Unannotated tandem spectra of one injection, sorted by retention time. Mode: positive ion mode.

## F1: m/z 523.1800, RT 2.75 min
86.0977 = 4
112.0889 = 5
120.0813 = 5
129.1000 = 5
136.0760 = 9
249.0852 = 4
265.1194 = 3
351.2005 = 5
503.1926 = 4
520.2138 = 4
523.1769 = 100

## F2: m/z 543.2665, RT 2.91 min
70.0674 = 15
110.0727 = 29
195.0884 = 9
237.1349 = 4
279.1344 = 100
280.1391 = 14
306.1205 = 4
322.1517 = 4
324.1332 = 7
336.2043 = 23
337.2080 = 5
393.2248 = 5
439.1560 = 18
440.1576 = 4
482.1977 = 6
510.1938 = 10
522.2634 = 5

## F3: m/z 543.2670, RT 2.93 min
70.0664 = 21
110.0724 = 32
136.0791 = 4
138.0681 = 5
182.0832 = 4
195.0874 = 13
237.1361 = 5
279.1347 = 100
280.1395 = 21
296.1343 = 4
302.0986 = 5
324.1302 = 15
336.2026 = 20
393.2257 = 6
439.1590 = 29
482.1981 = 5
510.1943 = 13
522.2648 = 5

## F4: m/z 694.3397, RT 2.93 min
157.0986 = 13
167.0816 = 15
182.0815 = 9
185.0932 = 16
200.1389 = 24
228.1349 = 14
265.1189 = 26
266.1221 = 8
268.1316 = 27
283.1306 = 41
286.1404 = 17
325.1884 = 10
370.1681 = 8
431.1906 = 9
449.2093 = 10
467.2149 = 100
468.2165 = 33
694.3389 = 8

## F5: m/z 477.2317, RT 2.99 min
70.0678 = 2
84.0800 = 3
86.0987 = 3
110.0712 = 4
120.0824 = 3
129.1034 = 14
136.0766 = 5
159.0921 = 3
159.1129 = 4
173.1330 = 3
186.1227 = 2
187.1035 = 3
195.1150 = 3
214.0856 = 2
235.1149 = 2
279.1402 = 4
280.1316 = 2
477.2320 = 100

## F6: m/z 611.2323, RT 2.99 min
86.0973 = 3
173.1300 = 12
174.1331 = 7
201.1249 = 8
202.1263 = 4
215.1385 = 3
216.1418 = 3
233.1501 = 4
270.1469 = 4
284.1621 = 3
288.1536 = 4
358.1837 = 3
372.2011 = 2
441.2219 = 2
459.2274 = 3
572.3116 = 3
591.2518 = 6
611.2318 = 100

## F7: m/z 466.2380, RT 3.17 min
70.0665 = 5
86.0986 = 11
91.0563 = 4
113.0717 = 6
119.0502 = 6
136.0770 = 100
137.0799 = 8
143.1191 = 47
144.1230 = 6
171.1137 = 5
185.1045 = 7
212.1393 = 4
237.1357 = 17
254.1618 = 12
275.1517 = 6
400.1989 = 5
417.2250 = 5
435.2344 = 10

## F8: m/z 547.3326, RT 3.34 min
84.0831 = 5
86.0993 = 5
87.0476 = 6
89.0611 = 66
129.1032 = 12
131.0711 = 4
133.0869 = 100
134.0913 = 6
136.0761 = 13
177.1132 = 36
215.1410 = 11
221.1373 = 6

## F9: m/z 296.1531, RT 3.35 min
112.0497 = 42
251.0888 = 100

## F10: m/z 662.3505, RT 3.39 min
143.1192 = 17
171.1138 = 26
185.0931 = 11
185.1293 = 7
230.1138 = 10
242.1505 = 32
263.1399 = 100
264.1432 = 19
269.1246 = 7
284.1602 = 8
287.1361 = 8
313.1871 = 10
329.1809 = 7
350.1719 = 29
355.1993 = 8
372.2244 = 15
400.2196 = 27
662.3477 = 7

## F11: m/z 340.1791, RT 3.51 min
89.0606 = 79
120.0842 = 17
129.1030 = 12
133.0873 = 71
136.0766 = 10
144.0776 = 11
145.0195 = 12
152.0607 = 12
163.0365 = 13
177.1139 = 35
207.0549 = 19
221.1397 = 16
233.0710 = 27
234.0727 = 13
251.0771 = 12
331.1828 = 14
337.6763 = 28
340.1793 = 100

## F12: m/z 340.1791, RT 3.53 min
84.0839 = 67
89.0606 = 77
129.1043 = 100
133.0856 = 77
157.1311 = 45
165.0482 = 46
261.1218 = 43
315.6614 = 47
340.1759 = 45

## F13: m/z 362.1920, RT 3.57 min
89.0611 = 42
110.0711 = 4
129.1023 = 3
133.0872 = 36
144.0779 = 6
145.0195 = 3
159.0910 = 4
175.0941 = 3
177.1131 = 17
196.0859 = 4
199.0953 = 3
217.1042 = 5
233.0689 = 6
251.0824 = 3
261.1396 = 3
347.1677 = 4
359.6841 = 7
362.1910 = 100

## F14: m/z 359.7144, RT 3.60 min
86.0986 = 9
89.0609 = 100
102.0705 = 6
129.1022 = 8
133.0871 = 62
134.0933 = 7
139.0523 = 9
144.0775 = 12
177.1121 = 51
178.1118 = 7
183.0773 = 8
196.0861 = 11
207.0597 = 7
233.0696 = 15
251.0845 = 7
277.0942 = 17
287.1468 = 7
337.1717 = 10

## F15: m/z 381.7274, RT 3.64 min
73.0302 = 6
87.0470 = 7
89.0614 = 100
102.0691 = 7
131.0714 = 9
133.0871 = 83
134.0895 = 8
144.0778 = 15
166.0920 = 6
177.1132 = 42
189.0436 = 6
196.0879 = 6
218.0990 = 7
221.1381 = 11
233.0715 = 12
262.1247 = 6
277.0985 = 7
331.1719 = 6

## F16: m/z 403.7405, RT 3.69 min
73.0305 = 7
80.0562 = 7
89.0613 = 100
102.0695 = 9
124.0819 = 8
131.0726 = 5
133.0871 = 94
144.0778 = 21
155.1004 = 5
166.0906 = 6
177.1134 = 49
196.0873 = 7
199.0968 = 5
218.0993 = 6
221.1387 = 9
233.0706 = 10
240.1153 = 5
277.0960 = 7

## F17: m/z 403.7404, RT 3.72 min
73.0305 = 8
80.0558 = 7
87.0459 = 8
89.0611 = 100
90.0635 = 7
102.0683 = 8
124.0807 = 5
133.0869 = 86
134.0911 = 7
144.0780 = 15
166.0894 = 5
177.1127 = 38
207.0551 = 6
221.1398 = 8
233.0725 = 6
251.0790 = 5
277.0985 = 6
381.1954 = 5

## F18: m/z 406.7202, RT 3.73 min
89.0618 = 35
110.0725 = 4
120.0797 = 3
126.0959 = 3
133.0876 = 33
134.0906 = 6
135.0945 = 3
144.0781 = 9
177.1131 = 10
178.1172 = 4
199.0978 = 4
221.1420 = 4
287.1484 = 4
347.1782 = 3
391.1915 = 4
404.2126 = 4
405.2129 = 3
406.7189 = 100

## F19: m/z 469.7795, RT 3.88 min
80.0563 = 4
87.0461 = 7
89.0610 = 92
102.0692 = 13
124.0818 = 9
131.0715 = 5
133.0872 = 100
134.0911 = 9
144.0781 = 21
146.0952 = 5
155.1001 = 7
166.0917 = 9
177.1136 = 51
178.1152 = 6
188.1034 = 5
221.1402 = 15
233.0718 = 5
344.1756 = 4

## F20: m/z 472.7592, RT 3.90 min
89.0612 = 21
90.0653 = 1
102.0685 = 3
124.0824 = 2
131.0711 = 3
133.0873 = 29
134.0903 = 2
144.0783 = 7
146.0956 = 2
166.0912 = 4
177.1140 = 16
178.1169 = 2
221.1402 = 3
331.1691 = 1
469.7507 = 3
470.2474 = 3
471.2516 = 1
472.7589 = 100

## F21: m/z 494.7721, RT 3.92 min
89.0611 = 12
133.0870 = 18
134.0898 = 1
144.0779 = 7
166.0910 = 4
177.1130 = 9
178.1176 = 1
188.1039 = 2
221.1384 = 3
391.1925 = 1
435.2216 = 1
491.7628 = 4
492.2651 = 2
494.7716 = 100

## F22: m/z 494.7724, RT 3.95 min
73.0303 = 3
80.0552 = 5
87.0473 = 3
89.0610 = 27
90.0645 = 2
102.0688 = 10
124.0813 = 5
131.0703 = 2
133.0871 = 39
134.0911 = 3
144.0784 = 6
166.0905 = 5
177.1128 = 17
178.1151 = 2
221.1386 = 4
479.2465 = 2
491.7688 = 3
494.7720 = 100

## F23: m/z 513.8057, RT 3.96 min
80.0555 = 5
87.0462 = 7
89.0611 = 73
90.0642 = 4
102.0689 = 11
124.0813 = 9
131.0720 = 5
133.0869 = 100
134.0899 = 7
144.0782 = 28
155.1000 = 5
166.0906 = 15
177.1132 = 52
178.1173 = 5
188.1049 = 6
221.1392 = 15
287.1475 = 4

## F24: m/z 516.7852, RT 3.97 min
89.0613 = 11
133.0871 = 15
134.0902 = 1
144.0780 = 8
166.0912 = 3
177.1134 = 10
188.1034 = 1
221.1390 = 3
375.1999 = 1
435.2200 = 1
513.7776 = 3
514.2784 = 1
516.7845 = 100

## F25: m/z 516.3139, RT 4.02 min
73.0302 = 16
80.0563 = 13
87.0459 = 14
89.0610 = 88
102.0682 = 22
111.0732 = 9
124.0812 = 20
131.0725 = 4
133.0870 = 100
146.0952 = 8
155.0990 = 10
177.1134 = 28

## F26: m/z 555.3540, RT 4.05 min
80.0559 = 4
87.0459 = 4
89.0612 = 64
102.0692 = 9
124.0817 = 9
131.0721 = 5
133.0870 = 100
134.0908 = 6
144.0782 = 29
155.1012 = 7
166.0907 = 18
175.0974 = 5
177.1131 = 55
178.1166 = 4
188.1040 = 8
221.1397 = 17
265.1651 = 5

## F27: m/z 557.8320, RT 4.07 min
80.0560 = 5
87.0462 = 9
89.0613 = 77
102.0688 = 11
124.0813 = 12
131.0708 = 5
133.0873 = 100
134.0905 = 8
144.0784 = 26
146.0955 = 5
155.1003 = 7
166.0908 = 18
177.1136 = 52
178.1175 = 5
188.1049 = 8
210.1184 = 5
221.1395 = 14
556.2886 = 9

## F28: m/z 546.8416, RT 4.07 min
73.0306 = 5
80.0563 = 11
87.0460 = 9
89.0616 = 60
102.0686 = 13
124.0822 = 15
131.0713 = 6
133.0871 = 100
134.0899 = 7
144.0786 = 12
146.0956 = 5
155.0996 = 4
166.0916 = 6
175.0982 = 4
177.1133 = 41
221.1392 = 11
503.2627 = 5

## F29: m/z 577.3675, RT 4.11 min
80.0556 = 5
87.0462 = 9
89.0609 = 51
102.0692 = 11
117.0920 = 4
124.0815 = 9
131.0717 = 5
133.0872 = 100
134.0915 = 4
144.0781 = 30
155.0996 = 10
166.0915 = 21
175.0987 = 5
177.1133 = 58
188.1037 = 7
221.1396 = 17

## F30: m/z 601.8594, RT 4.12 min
80.0565 = 4
87.0462 = 7
89.0615 = 58
102.0690 = 9
124.0819 = 10
131.0720 = 7
133.0873 = 100
134.0910 = 7
144.0788 = 28
155.1004 = 6
166.0911 = 20
175.0975 = 4
177.1136 = 52
178.1167 = 5
188.1049 = 9
210.1183 = 4
221.1393 = 17

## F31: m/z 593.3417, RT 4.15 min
343.1689 = 21
344.1765 = 48
345.1839 = 54
346.1873 = 10
468.2532 = 8
469.2596 = 8
470.2691 = 100
471.2726 = 26
593.3376 = 17

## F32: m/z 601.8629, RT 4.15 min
80.0572 = 7
87.0459 = 8
89.0617 = 65
102.0695 = 16
124.0824 = 14
133.0882 = 100
144.0786 = 25
155.1014 = 12
166.0927 = 16
177.1145 = 47
178.1184 = 6
188.1051 = 8
221.1399 = 11
347.1916 = 10
472.2760 = 15
473.2795 = 21
598.3614 = 21
599.3644 = 12

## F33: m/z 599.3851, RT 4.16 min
166.0892 = 5
345.1847 = 35
346.1881 = 44
347.1909 = 7
470.2696 = 31
471.2725 = 100
472.2754 = 22
596.3564 = 87
597.3591 = 29

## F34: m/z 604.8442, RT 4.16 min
73.0297 = 7
80.0564 = 11
89.0616 = 52
102.0692 = 15
111.0766 = 3
124.0827 = 22
131.0726 = 4
133.0880 = 83
134.0907 = 9
144.0797 = 21
146.0954 = 9
155.1022 = 8
166.0924 = 10
177.1138 = 45
221.1420 = 7
604.8422 = 100

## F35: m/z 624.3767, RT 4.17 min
89.0620 = 6
133.0882 = 11
177.1148 = 6
468.2530 = 4
477.9935 = 4
540.0108 = 11
593.3393 = 5
622.0334 = 100

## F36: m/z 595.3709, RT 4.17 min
166.0934 = 5
344.1862 = 5
345.1945 = 58
346.1975 = 15
470.2829 = 100
471.2859 = 33
472.2888 = 5
595.3708 = 60

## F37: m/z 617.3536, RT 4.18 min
89.0646 = 10
133.0918 = 15
148.0799 = 14
177.1197 = 9
190.0923 = 23
202.0923 = 42
281.1753 = 9
315.1802 = 27
327.1802 = 21
367.1780 = 19
470.2830 = 9
478.0073 = 7
492.2655 = 67
493.2682 = 26
508.2304 = 7
540.0263 = 16
595.3691 = 11
617.3531 = 100

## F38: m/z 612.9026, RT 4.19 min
89.0644 = 40
124.0854 = 14
133.0914 = 60
148.0792 = 20
177.1189 = 34
190.0920 = 27
202.0919 = 58
315.1806 = 40
327.1806 = 25
345.1946 = 16
367.1772 = 26
401.1589 = 12
470.2839 = 24
471.2812 = 11
492.2640 = 100
493.2710 = 13
508.2283 = 17
595.3704 = 30

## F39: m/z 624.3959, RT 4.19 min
133.0918 = 5
478.0072 = 5
540.0256 = 11
622.0511 = 100

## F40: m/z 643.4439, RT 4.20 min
87.0506 = 7
89.0662 = 50
102.0745 = 8
117.0992 = 5
124.0897 = 15
131.0784 = 5
133.0949 = 100
144.0858 = 24
146.1037 = 6
155.1087 = 14
166.1011 = 15
175.1097 = 5
177.1226 = 54
188.1143 = 7
221.1531 = 16
265.1787 = 5
309.2065 = 5
515.2609 = 6

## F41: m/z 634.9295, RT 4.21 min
89.0662 = 21
102.0753 = 9
127.0587 = 6
133.0947 = 36
177.1239 = 14
214.1319 = 13
221.1517 = 7
361.2128 = 14
362.2129 = 6
401.1627 = 11
447.3011 = 6
448.2864 = 90
449.2909 = 28
465.3132 = 100
466.3174 = 31
508.2421 = 9
514.2610 = 6
633.3315 = 8

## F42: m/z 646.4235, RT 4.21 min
87.0513 = 7
89.0662 = 51
90.0698 = 4
102.0747 = 17
117.0987 = 5
124.0887 = 12
131.0791 = 8
133.0946 = 100
134.0977 = 8
144.0866 = 20
146.1030 = 7
155.1097 = 8
166.1006 = 15
175.1074 = 6
177.1235 = 62
188.1148 = 7
221.1528 = 16
265.1779 = 5

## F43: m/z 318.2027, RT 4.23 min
91.0590 = 41
100.0805 = 14
115.0603 = 4
117.0749 = 18
127.0559 = 54
129.0753 = 17
131.0914 = 28
140.0588 = 100
141.0622 = 10
142.0546 = 6
143.0918 = 6
157.1078 = 20
171.1022 = 28
197.0997 = 15
214.1269 = 31
271.1549 = 6

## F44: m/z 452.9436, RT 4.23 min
73.0323 = 12
87.0477 = 8
89.0641 = 87
131.0747 = 9
133.0914 = 100
144.0831 = 36
152.0640 = 9
166.0972 = 18
174.0844 = 9
177.1192 = 47
178.1232 = 8
221.1460 = 23
251.0896 = 9
375.2092 = 8
437.2505 = 9
450.3119 = 9

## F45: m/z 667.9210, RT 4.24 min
80.0590 = 7
87.0477 = 7
89.0645 = 61
102.0723 = 9
124.0852 = 16
133.0919 = 100
134.0947 = 9
144.0835 = 26
146.1010 = 6
155.1051 = 12
166.0963 = 27
173.1351 = 11
175.1054 = 6
177.1198 = 62
188.1105 = 8
201.1284 = 8
221.1472 = 16
309.2034 = 6

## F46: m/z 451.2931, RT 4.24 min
73.0335 = 12
89.0645 = 79
124.0871 = 9
131.0747 = 16
133.0921 = 100
144.0838 = 31
166.0972 = 16
174.0779 = 7
177.1196 = 57
178.1235 = 8
221.1473 = 19
233.0790 = 9
240.1206 = 8
283.1857 = 10
419.2400 = 9
449.3034 = 8

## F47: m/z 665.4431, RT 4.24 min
86.1002 = 10
87.0497 = 14
89.0643 = 65
102.0723 = 10
120.0851 = 10
124.0867 = 18
129.1089 = 8
133.0918 = 100
144.0835 = 28
155.1054 = 10
166.0945 = 24
173.1339 = 17
177.1199 = 74
188.1100 = 11
201.1309 = 14
221.1473 = 21
245.1412 = 8
272.1710 = 10

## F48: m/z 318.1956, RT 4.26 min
91.0567 = 30
92.0606 = 6
99.0211 = 5
100.0781 = 10
117.0731 = 13
127.0532 = 50
129.0725 = 14
131.0877 = 18
132.0906 = 5
140.0558 = 100
141.0587 = 7
143.0888 = 5
157.1039 = 15
171.0980 = 24
197.0951 = 14
214.1229 = 28
271.1468 = 5

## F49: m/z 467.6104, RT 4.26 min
89.0626 = 46
102.0713 = 9
110.0732 = 6
124.0821 = 7
133.0894 = 100
134.0927 = 6
144.0800 = 27
166.0942 = 14
175.0969 = 6
177.1157 = 38
178.1214 = 7
188.1070 = 7
199.0999 = 6
221.1406 = 18
277.0982 = 6
393.2185 = 12
437.2362 = 9

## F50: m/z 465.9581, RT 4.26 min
73.0318 = 11
87.0461 = 8
89.0623 = 86
102.0685 = 15
124.0837 = 23
127.0523 = 10
133.0887 = 100
144.0807 = 27
166.0914 = 12
177.1150 = 58
178.1194 = 14
221.1398 = 22
265.1708 = 9
345.1517 = 11
372.2078 = 8
375.2025 = 12
391.1945 = 8
448.2635 = 10

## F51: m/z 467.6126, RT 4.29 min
89.0614 = 23
102.0705 = 9
110.0721 = 5
124.0840 = 7
133.0884 = 32
144.0784 = 5
166.0919 = 5
177.1142 = 21
299.1433 = 8
327.1448 = 4
345.1476 = 100
346.1537 = 16

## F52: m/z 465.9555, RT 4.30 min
73.0321 = 17
80.0580 = 7
87.0430 = 8
89.0615 = 47
90.0681 = 7
102.0699 = 28
127.0498 = 8
133.0893 = 66
152.0577 = 7
166.0905 = 7
177.1140 = 24
257.1237 = 8
266.1223 = 7
299.1465 = 11
345.1468 = 100
361.1970 = 9
393.2085 = 7
395.1920 = 6

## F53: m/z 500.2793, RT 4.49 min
161.1377 = 4
164.9230 = 5
279.1159 = 4
345.1407 = 6
347.1679 = 5
354.1780 = 6
380.3322 = 64
381.3344 = 24
382.3505 = 9
398.3432 = 7
399.3462 = 31
400.3470 = 9
417.3578 = 11
497.3094 = 19
498.3092 = 6
500.2828 = 100

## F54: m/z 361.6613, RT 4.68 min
98.0042 = 71
99.0064 = 44
117.0744 = 88
128.0552 = 63
138.0392 = 83
156.0504 = 100
169.0779 = 42
252.1721 = 44
359.2245 = 49

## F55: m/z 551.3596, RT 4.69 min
166.0858 = 4
180.1028 = 5
300.1841 = 9
301.1923 = 72
302.1951 = 14
426.2751 = 100
427.2796 = 32
551.3575 = 52

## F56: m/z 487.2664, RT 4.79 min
131.0835 = 4
361.1773 = 7
485.2485 = 12
487.2683 = 100

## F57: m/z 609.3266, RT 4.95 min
86.0982 = 4
301.1549 = 5
317.1526 = 20
331.1676 = 23
343.1679 = 7
484.2444 = 100
485.2485 = 37
486.2498 = 12
609.3266 = 13

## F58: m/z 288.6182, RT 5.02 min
84.0820 = 100
139.0093 = 7
143.0059 = 20
144.0116 = 7
145.0055 = 10
238.0632 = 7
249.0350 = 9
255.0303 = 6
273.0356 = 9

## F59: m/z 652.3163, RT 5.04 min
126.0934 = 5
129.1034 = 7
384.1348 = 8
402.1493 = 28
403.1548 = 5
509.2146 = 4
527.2328 = 100
528.2368 = 30
529.2302 = 9

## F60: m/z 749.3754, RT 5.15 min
98.0073 = 17
129.0534 = 10
171.0967 = 16
252.1777 = 11
361.1907 = 8
422.2430 = 16
465.2475 = 13
466.2518 = 8
519.2454 = 46
520.2444 = 17
536.2681 = 57
537.2729 = 15
538.2711 = 9
580.2576 = 100
581.2614 = 36
582.2587 = 8
651.4091 = 97
652.4101 = 34

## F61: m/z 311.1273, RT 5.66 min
142.9398 = 100
145.1014 = 8
149.0278 = 6
199.1478 = 6
201.1662 = 7
213.1669 = 8
309.2588 = 13
311.1255 = 35

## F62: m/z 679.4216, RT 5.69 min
411.2518 = 30
412.2552 = 10
413.2674 = 100
414.2715 = 25
415.2804 = 9

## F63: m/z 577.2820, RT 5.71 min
142.9394 = 24
311.1270 = 100
312.1293 = 15
313.1227 = 5

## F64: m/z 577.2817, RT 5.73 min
142.9394 = 23
311.1274 = 100
312.1306 = 13
313.1277 = 5

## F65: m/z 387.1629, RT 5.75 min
136.9230 = 100
145.1014 = 6
147.1169 = 11
154.9333 = 65
172.9442 = 35
190.9540 = 19
192.8837 = 4
199.1493 = 5
261.1708 = 4
305.1086 = 18
309.2571 = 6
323.1211 = 16
325.2543 = 10
326.2533 = 5
341.1313 = 24
353.2465 = 4
359.1387 = 9

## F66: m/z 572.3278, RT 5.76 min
120.9577 = 54
136.9232 = 5
142.9393 = 21
289.1455 = 100
290.1496 = 19
291.1433 = 5
307.1579 = 6
311.1273 = 93
569.3340 = 8
570.3384 = 6

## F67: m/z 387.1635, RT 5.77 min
136.9226 = 100
147.1183 = 5
154.9332 = 70
156.9290 = 6
172.9439 = 43
190.9539 = 23
208.9648 = 4
305.1100 = 15
323.1205 = 20
325.2539 = 6
341.1308 = 33
359.1366 = 8

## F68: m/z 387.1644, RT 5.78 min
136.9224 = 100
147.1173 = 5
154.9328 = 65
172.9440 = 37
190.9552 = 21
208.9652 = 5
305.1113 = 13
323.1207 = 16
341.1318 = 27
359.1411 = 8

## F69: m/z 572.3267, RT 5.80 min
89.0616 = 9
120.9575 = 64
133.0870 = 21
142.9392 = 25
147.0806 = 12
177.1152 = 5
259.2076 = 18
289.1451 = 96
290.1517 = 17
291.1458 = 7
302.1311 = 5
311.1275 = 100
329.1399 = 7
437.2332 = 4
522.3073 = 7
525.2856 = 5
569.3170 = 6

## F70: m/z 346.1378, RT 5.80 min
136.9229 = 100
138.9173 = 4
154.9335 = 71
172.9435 = 42
190.9532 = 16
323.1218 = 10
341.1328 = 9

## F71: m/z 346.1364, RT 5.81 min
136.9227 = 100
138.9218 = 4
154.9329 = 62
172.9430 = 34
190.9542 = 16
243.1626 = 5
305.1113 = 6
323.1201 = 5
341.1302 = 8

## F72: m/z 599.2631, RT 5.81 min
133.0869 = 6
142.9395 = 14
259.2054 = 4
311.1269 = 100
312.1302 = 18
313.1258 = 10
329.1351 = 5
599.2601 = 6

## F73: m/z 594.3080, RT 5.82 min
142.9396 = 16
311.1273 = 100
312.1299 = 11
313.1259 = 4
329.1357 = 4

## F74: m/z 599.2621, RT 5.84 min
133.0875 = 4
142.9398 = 23
311.1270 = 100
312.1318 = 20
313.1255 = 12
599.2627 = 7

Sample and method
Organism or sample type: Homo sapiens
Instrument: maXis
Study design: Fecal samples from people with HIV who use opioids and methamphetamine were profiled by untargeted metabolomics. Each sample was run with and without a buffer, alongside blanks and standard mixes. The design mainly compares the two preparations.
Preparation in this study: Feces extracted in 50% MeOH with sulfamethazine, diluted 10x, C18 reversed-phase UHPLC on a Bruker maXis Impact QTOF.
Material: feces
Treatment: with buffer
Extract: 50% methanol
Clinical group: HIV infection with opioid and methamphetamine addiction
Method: C18 RP-UHPLC, Bruker maXis Impact
Data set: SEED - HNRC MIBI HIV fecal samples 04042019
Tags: CMI, SEED, HIV, fecal, Human
Accession: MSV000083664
